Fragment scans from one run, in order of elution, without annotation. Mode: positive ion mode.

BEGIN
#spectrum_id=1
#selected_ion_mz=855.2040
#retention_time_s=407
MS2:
855.204 (I=1000)
853.580 (I=167)
687.986 (I=125)
520.131 (I=191)
519.140 (I=143)
447.112 (I=185)
431.090 (I=304)
393.064 (I=131)
373.096 (I=134)
372.098 (I=254)
371.107 (I=239)
359.026 (I=179)
357.068 (I=337)
356.073 (I=295)
355.074 (I=179)
283.047 (I=146)
281.051 (I=299)
223.063 (I=140)
END

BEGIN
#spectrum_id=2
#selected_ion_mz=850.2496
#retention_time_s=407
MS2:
850.256 (I=174)
817.204 (I=162)
520.141 (I=174)
448.109 (I=171)
447.116 (I=260)
446.117 (I=153)
445.118 (I=243)
429.091 (I=260)
372.097 (I=156)
371.100 (I=1000)
360.027 (I=171)
359.026 (I=329)
357.071 (I=219)
355.069 (I=883)
299.064 (I=266)
282.052 (I=165)
281.048 (I=171)
149.044 (I=168)
END

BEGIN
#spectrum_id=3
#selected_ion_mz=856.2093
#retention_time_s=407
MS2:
856.205 (I=1000)
854.561 (I=315)
816.852 (I=91)
672.498 (I=76)
505.679 (I=124)
447.117 (I=95)
446.110 (I=99)
445.114 (I=192)
373.094 (I=186)
371.099 (I=295)
358.068 (I=80)
357.069 (I=126)
356.077 (I=163)
355.079 (I=142)
305.929 (I=78)
274.045 (I=76)
268.992 (I=85)
226.956 (I=78)
END

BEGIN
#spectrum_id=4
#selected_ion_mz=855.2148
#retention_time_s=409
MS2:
855.211 (I=1000)
735.503 (I=102)
661.450 (I=104)
642.801 (I=94)
522.817 (I=102)
493.707 (I=91)
379.131 (I=104)
373.103 (I=276)
372.103 (I=133)
371.093 (I=276)
355.066 (I=89)
339.884 (I=89)
297.090 (I=182)
223.054 (I=146)
217.985 (I=89)
208.915 (I=112)
184.075 (I=115)
101.071 (I=128)
END

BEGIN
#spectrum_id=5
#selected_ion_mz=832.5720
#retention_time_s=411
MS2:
832.584 (I=1000)
830.556 (I=259)
829.555 (I=562)
828.544 (I=463)
775.520 (I=58)
774.509 (I=104)
773.500 (I=224)
771.511 (I=51)
770.486 (I=210)
769.480 (I=175)
651.542 (I=105)
650.515 (I=181)
649.510 (I=262)
646.489 (I=164)
645.485 (I=181)
489.246 (I=54)
184.073 (I=459)
146.980 (I=135)
END

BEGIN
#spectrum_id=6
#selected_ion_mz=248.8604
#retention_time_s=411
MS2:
247.167 (I=165)
206.133 (I=51)
125.094 (I=195)
124.086 (I=1000)
83.058 (I=92)
82.946 (I=85)
80.948 (I=309)
END

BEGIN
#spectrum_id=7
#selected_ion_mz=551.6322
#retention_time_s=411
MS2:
551.638 (I=1000)
525.592 (I=67)
512.847 (I=49)
506.925 (I=56)
471.319 (I=77)
401.042 (I=63)
381.162 (I=58)
380.989 (I=58)
342.764 (I=58)
324.148 (I=63)
266.872 (I=60)
247.939 (I=51)
239.066 (I=46)
196.872 (I=72)
189.911 (I=67)
184.887 (I=63)
149.953 (I=60)
83.021 (I=46)
END

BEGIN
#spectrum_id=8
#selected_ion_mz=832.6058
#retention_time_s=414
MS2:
830.549 (I=336)
829.554 (I=1000)
828.546 (I=988)
774.514 (I=179)
773.507 (I=572)
771.471 (I=137)
770.481 (I=146)
769.458 (I=174)
651.523 (I=153)
650.520 (I=334)
649.523 (I=560)
647.493 (I=120)
646.483 (I=355)
645.488 (I=457)
627.528 (I=122)
184.072 (I=657)
146.982 (I=202)
86.096 (I=176)
END

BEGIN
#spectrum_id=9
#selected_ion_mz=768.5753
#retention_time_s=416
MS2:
768.580 (I=177)
765.574 (I=190)
726.536 (I=74)
726.090 (I=72)
686.335 (I=70)
629.534 (I=175)
628.529 (I=343)
627.541 (I=614)
531.371 (I=74)
464.311 (I=90)
425.712 (I=105)
412.864 (I=74)
377.196 (I=94)
361.277 (I=81)
330.278 (I=72)
216.921 (I=116)
206.894 (I=92)
184.074 (I=1000)
END

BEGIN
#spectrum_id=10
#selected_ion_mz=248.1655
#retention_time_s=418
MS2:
248.167 (I=45)
224.862 (I=53)
206.134 (I=47)
203.101 (I=32)
165.114 (I=47)
148.086 (I=186)
125.943 (I=55)
125.089 (I=32)
124.086 (I=1000)
80.947 (I=161)
END

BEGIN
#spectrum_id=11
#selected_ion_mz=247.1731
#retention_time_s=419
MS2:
242.876 (I=56)
237.880 (I=53)
189.109 (I=53)
187.111 (I=32)
181.977 (I=64)
165.112 (I=64)
134.974 (I=49)
132.982 (I=77)
125.088 (I=134)
124.087 (I=1000)
107.966 (I=60)
88.077 (I=75)
80.946 (I=369)
END

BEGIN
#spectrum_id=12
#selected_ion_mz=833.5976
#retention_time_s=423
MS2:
833.592 (I=1000)
831.554 (I=202)
830.575 (I=114)
830.538 (I=109)
829.601 (I=143)
829.555 (I=397)
828.567 (I=107)
774.504 (I=143)
773.518 (I=302)
770.475 (I=162)
649.518 (I=534)
646.488 (I=373)
627.524 (I=178)
389.786 (I=126)
341.307 (I=119)
184.072 (I=829)
173.081 (I=131)
86.095 (I=152)
END

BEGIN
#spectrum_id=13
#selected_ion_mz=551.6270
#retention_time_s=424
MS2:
551.633 (I=1000)
549.616 (I=60)
548.814 (I=54)
545.086 (I=64)
470.957 (I=75)
390.855 (I=50)
373.247 (I=90)
341.913 (I=50)
311.006 (I=52)
298.349 (I=52)
288.247 (I=52)
251.005 (I=57)
216.839 (I=69)
213.986 (I=57)
184.884 (I=50)
115.965 (I=74)
95.025 (I=52)
82.944 (I=72)
END

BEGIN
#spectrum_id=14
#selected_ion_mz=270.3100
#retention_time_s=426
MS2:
255.251 (I=1000)
236.052 (I=893)
152.981 (I=857)
END

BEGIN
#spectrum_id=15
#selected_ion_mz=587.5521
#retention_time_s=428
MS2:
587.553 (I=1000)
533.227 (I=63)
428.956 (I=70)
423.241 (I=85)
421.842 (I=65)
412.944 (I=58)
401.310 (I=97)
371.173 (I=74)
361.058 (I=70)
297.854 (I=74)
285.808 (I=72)
284.820 (I=85)
259.124 (I=70)
250.977 (I=81)
248.864 (I=70)
225.106 (I=65)
196.868 (I=72)
190.901 (I=79)
END

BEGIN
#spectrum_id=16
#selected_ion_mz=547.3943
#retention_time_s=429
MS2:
545.399 (I=1000)
544.242 (I=507)
512.805 (I=413)
478.045 (I=387)
399.227 (I=373)
397.025 (I=347)
363.048 (I=387)
287.147 (I=400)
282.886 (I=400)
276.006 (I=453)
275.823 (I=427)
236.990 (I=533)
213.978 (I=360)
209.111 (I=440)
208.888 (I=773)
193.009 (I=293)
151.079 (I=360)
138.908 (I=520)
END

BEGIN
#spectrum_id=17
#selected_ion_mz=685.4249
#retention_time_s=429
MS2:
683.637 (I=674)
683.341 (I=628)
569.395 (I=930)
559.135 (I=651)
526.351 (I=651)
381.293 (I=837)
359.028 (I=1000)
355.279 (I=628)
355.069 (I=744)
339.942 (I=860)
331.896 (I=605)
314.987 (I=767)
313.113 (I=605)
285.010 (I=674)
253.876 (I=628)
221.086 (I=814)
216.923 (I=651)
213.016 (I=628)
END

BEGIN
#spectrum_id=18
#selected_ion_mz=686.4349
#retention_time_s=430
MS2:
686.432 (I=1000)
628.541 (I=269)
603.900 (I=255)
569.395 (I=312)
561.539 (I=255)
437.215 (I=248)
429.092 (I=411)
356.079 (I=269)
355.065 (I=291)
337.098 (I=269)
329.207 (I=298)
303.798 (I=298)
285.005 (I=277)
259.999 (I=241)
250.165 (I=319)
242.934 (I=284)
190.906 (I=269)
82.943 (I=284)
END

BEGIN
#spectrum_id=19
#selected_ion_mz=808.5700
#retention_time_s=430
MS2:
806.563 (I=202)
805.570 (I=45)
185.078 (I=61)
184.072 (I=1000)
END

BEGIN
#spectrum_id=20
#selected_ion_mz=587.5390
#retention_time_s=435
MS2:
587.544 (I=1000)
585.509 (I=92)
585.376 (I=124)
475.849 (I=89)
425.997 (I=98)
400.961 (I=89)
387.301 (I=112)
378.954 (I=95)
364.775 (I=109)
355.151 (I=92)
248.858 (I=152)
227.062 (I=109)
222.021 (I=92)
216.930 (I=98)
180.876 (I=89)
158.966 (I=95)
90.977 (I=118)
80.947 (I=270)
END

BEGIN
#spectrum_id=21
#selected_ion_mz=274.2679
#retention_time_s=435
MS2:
256.257 (I=944)
251.863 (I=777)
216.916 (I=972)
124.965 (I=972)
107.966 (I=1000)
80.946 (I=500)
END

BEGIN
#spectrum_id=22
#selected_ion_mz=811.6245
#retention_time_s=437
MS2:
809.572 (I=52)
808.576 (I=83)
807.574 (I=111)
185.073 (I=93)
184.073 (I=1000)
END

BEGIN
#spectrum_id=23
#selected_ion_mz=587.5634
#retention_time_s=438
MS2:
498.908 (I=403)
484.706 (I=460)
450.841 (I=368)
411.082 (I=460)
371.995 (I=414)
352.784 (I=472)
339.843 (I=403)
311.144 (I=460)
299.150 (I=1000)
294.917 (I=403)
278.871 (I=357)
266.870 (I=380)
184.887 (I=448)
162.054 (I=357)
138.897 (I=460)
134.030 (I=437)
133.981 (I=483)
90.976 (I=437)
END

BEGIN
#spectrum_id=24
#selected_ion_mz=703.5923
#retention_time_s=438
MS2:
700.562 (I=68)
699.622 (I=96)
600.216 (I=97)
534.700 (I=74)
498.689 (I=70)
468.847 (I=68)
460.292 (I=119)
429.862 (I=86)
409.839 (I=64)
366.776 (I=96)
337.275 (I=107)
263.238 (I=60)
198.863 (I=113)
185.071 (I=66)
184.073 (I=1000)
175.945 (I=62)
129.987 (I=70)
125.000 (I=80)
END

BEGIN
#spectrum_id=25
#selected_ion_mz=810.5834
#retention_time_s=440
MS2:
808.580 (I=101)
807.570 (I=171)
806.569 (I=122)
185.076 (I=89)
184.073 (I=1000)
124.997 (I=66)
END

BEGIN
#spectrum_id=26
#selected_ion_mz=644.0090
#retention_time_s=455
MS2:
644.014 (I=1000)
623.999 (I=54)
604.643 (I=66)
585.382 (I=94)
582.164 (I=88)
562.218 (I=94)
537.602 (I=120)
504.917 (I=88)
501.542 (I=125)
497.699 (I=80)
473.437 (I=80)
371.906 (I=97)
316.982 (I=85)
274.804 (I=108)
254.847 (I=131)
END

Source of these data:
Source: Homo sapiens
Acquired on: maXis
Preparation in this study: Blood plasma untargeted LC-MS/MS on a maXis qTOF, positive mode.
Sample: method: LC-MS/MS positive mode maXis; time: 005 min after dosing; treatment: probe drugs (omeprazole, dextromethorphan, caffeine, midazolam); material: blood plasma; clinical group: before antibiotics
Project: INN - Drug Metabolism Blood
Repository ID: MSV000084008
